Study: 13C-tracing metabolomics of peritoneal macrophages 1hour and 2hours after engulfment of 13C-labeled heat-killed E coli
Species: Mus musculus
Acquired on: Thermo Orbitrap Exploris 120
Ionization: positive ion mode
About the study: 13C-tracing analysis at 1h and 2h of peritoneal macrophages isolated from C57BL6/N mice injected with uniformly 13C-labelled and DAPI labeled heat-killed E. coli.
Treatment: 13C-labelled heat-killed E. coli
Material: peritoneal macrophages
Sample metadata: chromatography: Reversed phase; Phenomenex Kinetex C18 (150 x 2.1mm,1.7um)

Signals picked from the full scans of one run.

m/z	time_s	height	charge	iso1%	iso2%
403.355	211	7.6e4	-	-	-
468.441	211	6.2e5	1	31	-
496.473	211	2.1e5	1	40	-
519.452	211	5.9e4	-	-	-
764.523	211	2.1e5	-	-	-
433.404	211	1.4e5	1	35	-
501.428	211	9.1e4	-	-	-
126.103	212	1.0e6	1	6	-
128.118	212	9.8e5	1	6	-
87.092	212	8.6e5	-	-	-
112.087	212	7.7e5	-	-	-
153.114	212	7.1e5	1	8	-
111.092	212	6.5e5	-	-	-
151.098	212	5.0e5	-	-	-
165.113	212	4.8e5	-	-	-
167.129	212	4.4e5	-	-	-
138.103	212	3.1e5	-	-	-
155.129	212	2.6e5	-	-	-
169.145	212	2.3e5	-	-	-
140.118	212	2.3e5	-	-	-
113.108	212	2.3e5	-	-	-
152.118	212	2.2e5	-	-	-
194.140	212	2.2e5	-	-	-
129.066	212	1.7e5	-	-	-
114.103	212	1.7e5	-	-	-
180.124	212	1.6e5	-	-	-
154.134	212	1.5e5	-	-	-
196.156	212	1.2e5	-	-	-
103.087	212	1.2e5	-	-	-
176.093	212	1.2e5	-	-	-
220.156	212	8.8e4	-	-	-
169.108	212	7.7e4	-	-	-
247.167	212	7.2e4	-	-	-
195.160	212	7.0e4	-	-	-
221.151	212	6.3e4	-	-	-
108.056	212	6.1e4	-	-	-
125.107	212	2.1e5	-	-	-
415.355	212	1.4e5	1	29	-
70.065	212	1.2e5	-	-	-
553.390	213	5.3e5	1	35	-
